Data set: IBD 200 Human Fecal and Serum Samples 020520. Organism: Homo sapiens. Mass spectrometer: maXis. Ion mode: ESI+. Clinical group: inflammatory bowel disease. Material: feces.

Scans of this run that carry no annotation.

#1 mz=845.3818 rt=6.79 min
[95.085, 17%],
[107.085, 17%],
[109.064, 12%],
[111.080, 7%],
[121.099, 12%],
[123.080, 29%],
[135.080, 7%],
[135.116, 10%],
[137.094, 16%],
[145.100, 8%],
[147.118, 10%],
[151.075, 100%],
[152.078, 8%],
[153.090, 16%],
[159.116, 15%],
[161.096, 20%],
[163.112, 43%],
[165.124, 8%],
[173.097, 12%],
[173.131, 12%],
[175.111, 14%],
[177.128, 8%],
[179.107, 44%],
[180.110, 9%],
[191.107, 25%],
[201.126, 18%],
[209.117, 18%],
[219.139, 8%],
[271.169, 6%],
[279.174, 9%],
[297.185, 19%],
[298.187, 7%],
[315.195, 21%],
[333.204, 10%],
[421.113, 55%],
[422.117, 9%]

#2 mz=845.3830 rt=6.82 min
[95.085, 20%],
[97.064, 11%],
[107.085, 25%],
[109.064, 13%],
[109.100, 14%],
[121.102, 9%],
[123.080, 39%],
[133.099, 11%],
[135.080, 13%],
[135.116, 11%],
[137.095, 12%],
[145.101, 11%],
[147.115, 12%],
[151.075, 100%],
[152.079, 10%],
[153.092, 14%],
[159.117, 11%],
[161.096, 15%],
[163.111, 59%],
[165.126, 13%],
[173.096, 20%],
[173.132, 10%],
[175.112, 14%],
[177.127, 10%],
[179.106, 54%],
[191.107, 34%],
[193.122, 10%],
[201.128, 10%],
[209.117, 20%],
[219.137, 12%],
[271.169, 9%],
[297.182, 23%],
[315.194, 22%],
[333.204, 10%],
[421.114, 57%],
[422.117, 19%]

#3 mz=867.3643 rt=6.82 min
[151.077, 11%],
[267.122, 12%],
[279.117, 10%],
[287.015, 10%],
[309.138, 11%],
[443.097, 10%],
[447.234, 11%],
[464.263, 15%],
[807.316, 26%],
[835.306, 100%],
[836.329, 34%],
[837.320, 18%],
[850.330, 15%],
[851.334, 12%]

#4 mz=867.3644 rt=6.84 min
[231.947, 8%],
[281.132, 9%],
[378.157, 8%],
[432.232, 12%],
[442.152, 8%],
[446.248, 10%],
[775.309, 13%],
[790.327, 10%],
[807.325, 14%],
[808.306, 9%],
[835.313, 100%],
[836.320, 47%],
[837.323, 21%],
[849.329, 12%]

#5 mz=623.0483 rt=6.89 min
[125.991, 4%],
[287.951, 4%],
[289.941, 6%],
[290.930, 6%],
[331.951, 10%],
[351.961, 8%],
[353.957, 5%],
[393.970, 16%],
[413.977, 9%],
[415.974, 12%],
[455.985, 22%],
[457.985, 5%],
[475.994, 15%],
[477.988, 36%],
[478.991, 5%],
[540.006, 100%],
[541.007, 13%],
[558.015, 27%]

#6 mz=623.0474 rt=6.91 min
[331.954, 6%],
[351.960, 6%],
[354.941, 4%],
[373.964, 4%],
[393.970, 22%],
[411.979, 4%],
[413.977, 12%],
[415.973, 14%],
[455.988, 16%],
[457.979, 4%],
[475.991, 20%],
[477.987, 38%],
[540.006, 100%],
[541.007, 10%],
[558.018, 33%],
[559.018, 4%]

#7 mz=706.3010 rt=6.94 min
[232.974, 5%],
[324.051, 8%],
[367.167, 6%],
[420.236, 6%],
[644.009, 8%],
[657.249, 5%],
[674.260, 100%],
[675.258, 47%],
[676.265, 16%]

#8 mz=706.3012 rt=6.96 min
[95.048, 2%],
[123.080, 2%],
[248.127, 2%],
[251.125, 4%],
[323.039, 5%],
[324.046, 6%],
[373.201, 2%],
[420.239, 3%],
[446.119, 3%],
[532.154, 3%],
[590.201, 4%],
[646.263, 3%],
[656.250, 3%],
[657.245, 2%],
[674.257, 100%],
[675.261, 44%],
[676.264, 7%]

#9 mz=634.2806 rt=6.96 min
[93.070, 8%],
[95.048, 38%],
[95.085, 14%],
[96.053, 7%],
[97.065, 14%],
[98.067, 5%],
[107.086, 9%],
[109.061, 6%],
[109.101, 9%],
[121.065, 8%],
[123.080, 54%],
[123.116, 5%],
[135.081, 6%],
[137.094, 10%],
[145.101, 5%],
[147.116, 5%],
[151.075, 100%],
[152.079, 10%],
[153.088, 10%],
[163.111, 23%],
[173.096, 7%],
[175.113, 7%],
[179.107, 14%],
[180.113, 7%],
[191.107, 20%],
[209.119, 9%],
[302.066, 5%],
[340.088, 12%],
[352.084, 6%],
[356.079, 10%],
[378.092, 7%],
[378.135, 10%],
[406.128, 32%],
[407.131, 17%],
[408.138, 6%],
[424.141, 6%]

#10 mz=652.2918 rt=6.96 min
[95.049, 42%],
[95.085, 9%],
[97.067, 12%],
[107.085, 11%],
[109.063, 8%],
[109.102, 6%],
[111.082, 9%],
[119.084, 6%],
[123.079, 40%],
[123.118, 6%],
[124.084, 7%],
[133.100, 8%],
[135.114, 10%],
[137.097, 6%],
[149.059, 7%],
[151.074, 100%],
[151.109, 7%],
[152.077, 11%],
[161.094, 18%],
[163.110, 13%],
[173.097, 16%],
[179.106, 28%],
[181.121, 6%],
[191.106, 22%],
[211.129, 8%],
[219.137, 9%],
[279.174, 8%],
[300.060, 6%],
[302.061, 14%],
[340.086, 10%],
[356.078, 14%],
[406.127, 30%],
[407.135, 19%],
[424.136, 11%],
[446.165, 8%],
[634.256, 6%]

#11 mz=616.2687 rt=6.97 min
[135.078, 29%],
[263.136, 26%],
[283.125, 25%],
[297.132, 29%],
[383.196, 28%],
[393.975, 80%],
[403.108, 31%],
[455.991, 48%],
[475.990, 25%],
[477.976, 71%],
[540.002, 100%],
[558.015, 39%]

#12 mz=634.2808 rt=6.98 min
[93.070, 5%],
[95.048, 53%],
[95.085, 10%],
[97.064, 5%],
[105.070, 4%],
[107.084, 9%],
[109.064, 7%],
[109.100, 8%],
[121.064, 4%],
[123.080, 51%],
[124.084, 4%],
[135.078, 4%],
[135.119, 5%],
[137.059, 4%],
[137.096, 5%],
[145.102, 6%],
[147.116, 7%],
[151.075, 100%],
[152.078, 10%],
[153.090, 4%],
[163.110, 13%],
[173.096, 6%],
[179.106, 17%],
[191.106, 14%],
[193.121, 4%],
[211.134, 6%],
[326.066, 4%],
[340.082, 13%],
[341.082, 5%],
[352.081, 7%],
[356.076, 10%],
[378.095, 6%],
[378.134, 7%],
[406.127, 30%],
[407.135, 9%],
[424.137, 10%]
